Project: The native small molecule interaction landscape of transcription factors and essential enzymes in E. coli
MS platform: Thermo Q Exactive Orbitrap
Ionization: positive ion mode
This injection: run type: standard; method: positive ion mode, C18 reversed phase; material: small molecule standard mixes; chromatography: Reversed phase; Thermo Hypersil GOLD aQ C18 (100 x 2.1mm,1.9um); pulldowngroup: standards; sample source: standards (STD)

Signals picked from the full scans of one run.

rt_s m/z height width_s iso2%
504 167.070 4.3e4 43 -
504 221.190 4.1e4 16 -
505 376.341 5.2e4 16 -
505 596.609 4.9e4 9 -
506 563.576 8.4e4 13 -
506 283.115 4.7e4 15 -
506 245.078 4.3e4 7 -
507 299.062 6.7e4 50 -
508 270.315 4.7e4 55 -
508 226.180 4.1e4 8 -
509 325.235 6.0e4 71 -
509 308.972 4.3e4 11 -
509 367.173 4.0e4 9 -
510 681.444 2.0e5 15 -
510 397.311 6.7e4 63 -
510 279.120 4.9e4 14 -
510 898.786 4.5e4 5 -
510 814.605 4.3e4 7 -
511 362.926 1.1e5 5 -
511 368.334 4.1e4 8 -
512 307.189 4.4e4 60 -
512 768.923 4.1e4 11 -
513 699.595 5.8e4 19 -
513 346.348 5.6e4 12 -
513 529.502 5.2e4 9 -
513 261.052 4.6e4 35 -
513 223.206 4.5e4 17 -
513 626.385 4.5e4 25 -
513 269.174 4.0e4 6 -
514 337.272 5.5e4 15 -
514 345.318 5.1e4 8 -
515 169.122 5.2e4 45 -
515 280.162 5.2e4 12 -
515 547.491 4.7e4 39 -
515 439.381 4.4e4 11 -
516 163.148 4.2e4 11 -
516 369.122 4.1e4 8 -
517 299.305 1.6e5 8 -
517 632.456 1.5e5 7 -
517 543.543 9.3e4 7 -
517 254.247 8.8e4 9 -
517 627.430 8.7e4 6 -
517 551.515 5.9e4 5 -
517 181.159 5.4e4 114 -
517 291.230 4.7e4 22 -
517 457.241 4.7e4 10 -
517 272.951 4.1e4 11 -
518 665.487 1.3e5 8 -
518 537.868 1.2e5 5 -
518 622.625 9.3e4 9 -
518 644.494 7.1e4 45 -
518 535.520 6.9e4 12 -
518 571.461 4.8e4 48 -
519 312.316 1.8e5 6 -
519 575.489 1.5e5 8 -
519 329.343 1.3e5 14 -
519 528.499 1.0e5 20 -
519 286.931 7.0e4 13 -
519 628.499 5.8e4 42 -
519 318.957 5.2e4 24 -
519 276.946 4.8e4 10 -
519 781.942 4.8e4 21 -
520 265.216 5.8e4 62 -
520 155.107 5.6e4 36 -
520 264.873 5.5e4 6 -
520 273.260 5.5e4 5 -
520 253.180 5.5e4 60 -
520 974.763 5.4e4 7 -
520 309.326 5.2e4 5 -
520 167.143 5.1e4 8 -
520 259.245 4.4e4 5 -
520 339.345 4.3e4 28 -
520 356.305 4.2e4 17 -
520 367.301 4.0e4 27 -
521 239.201 5.2e4 59 -
521 165.127 4.4e4 7 -
522 327.289 5.9e4 42 -
522 247.169 4.6e4 36 -
523 546.488 1.2e5 53 -
523 459.303 5.4e4 29 -
523 209.190 4.7e4 40 -
523 510.312 4.5e4 25 -
523 893.938 4.4e4 17 -
523 221.190 4.1e4 31 -
524 253.946 5.2e4 40 -
524 946.051 4.3e4 6 -
524 469.392 4.0e4 7 -
524 267.231 3.9e4 10 -
524 446.163 3.8e4 6 -
525 226.180 3.6e4 11 -
526 515.413 9.8e4 7 -
526 523.471 5.0e4 6 -
526 898.785 4.4e4 22 -
526 481.474 4.1e4 20 -
526 439.382 3.9e4 12 -
527 585.533 1.1e5 17 -
527 191.107 4.2e4 27 -
527 489.313 4.0e4 7 -
527 271.227 3.8e4 7 -
527 269.174 3.5e4 8 -
527 497.424 3.3e4 5 -
528 211.133 5.5e4 36 -
528 310.237 3.8e4 8 -
528 207.174 3.7e4 34 -
528 612.593 3.6e4 8 -
529 227.127 4.5e4 47 -
529 275.164 3.7e4 10 -
531 179.143 3.4e4 12 -
533 549.537 6.1e4 8 -
533 768.924 3.4e4 10 -
534 397.184 4.4e4 31 -
534 197.117 4.2e4 14 -
534 406.329 3.8e4 13 -
534 365.194 3.7e4 12 -
535 832.241 1.5e5 6 -
535 833.241 1.3e5 6 -
535 308.900 4.5e4 14 -
535 451.327 4.0e4 10 -
535 180.102 3.5e4 13 -
535 457.241 3.1e4 8 -
536 772.274 9.5e4 6 65
536 416.214 3.8e4 7 -
538 596.610 9.1e4 13 -
538 257.151 4.3e4 25 -
538 281.210 3.8e4 21 -
539 394.353 4.2e4 27 -
539 394.256 3.6e4 8 -
540 167.143 3.5e4 26 -
540 351.178 3.5e4 20 -
542 177.993 5.4e4 34 -
542 191.179 3.7e4 12 -
543 624.424 1.3e5 10 -
543 339.198 5.3e4 62 -
544 453.859 4.3e4 34 -
544 861.955 4.1e4 21 -
544 320.256 4.0e4 35 -
544 226.180 3.5e4 6 -
545 643.612 1.4e5 16 -
546 898.786 4.3e4 8 -
546 283.226 3.7e4 8 -
546 183.138 3.5e4 11 -
547 959.064 4.4e4 31 -
547 832.919 3.9e4 13 -
548 367.282 4.6e4 14 -
548 446.164 3.5e4 11 -
548 269.174 3.2e4 8 -
550 802.387 5.4e4 12 -
550 679.430 4.7e4 5 -
550 439.451 4.6e4 12 -
550 291.230 3.7e4 12 -
550 232.034 3.5e4 16 -
550 356.306 3.3e4 10 -
551 275.164 3.5e4 10 -
553 809.491 1.5e5 16 -
553 522.350 4.2e4 6 -
553 193.970 3.7e4 11 -
554 337.931 4.8e4 21 -
555 406.329 4.0e4 15 -
555 481.891 3.9e4 16 -
556 308.900 4.3e4 5 -
557 362.926 9.4e4 22 -
557 369.352 4.5e4 26 -
557 323.916 4.2e4 38 -
557 183.062 4.2e4 21 -
557 907.954 4.0e4 8 -
557 197.117 3.5e4 5 -
558 193.159 4.6e4 54 -
558 169.122 4.3e4 8 -
558 306.941 4.2e4 13 -
558 267.232 4.1e4 23 -
559 200.089 4.5e4 14 -
559 276.946 4.4e4 5 -
559 510.311 4.2e4 17 -
560 367.209 5.2e4 30 -
561 666.687 1.7e5 11 -
561 650.656 1.2e5 10 -
561 633.603 8.2e4 6 -
561 327.337 6.5e4 12 -
561 178.946 4.6e4 11 -
562 603.521 1.7e5 8 -
562 565.923 6.9e4 7 -
562 571.574 5.3e4 7 -
562 628.499 5.2e4 9 -
562 291.157 4.4e4 16 -
562 367.245 4.0e4 7 -
562 264.873 4.0e4 8 -
563 660.489 2.1e5 9 -
563 640.662 1.8e5 11 -
563 642.603 1.1e5 15 -
563 299.305 6.8e4 8 -
563 579.547 6.6e4 11 -
563 601.526 6.5e4 7 -
563 439.230 5.8e4 35 -
563 649.564 5.4e4 6 -
563 763.378 5.3e4 9 -
563 660.532 5.0e4 11 -
563 160.953 5.0e4 24 -
563 619.230 4.6e4 10 -
563 499.827 4.5e4 22 -
563 180.102 4.0e4 22 -
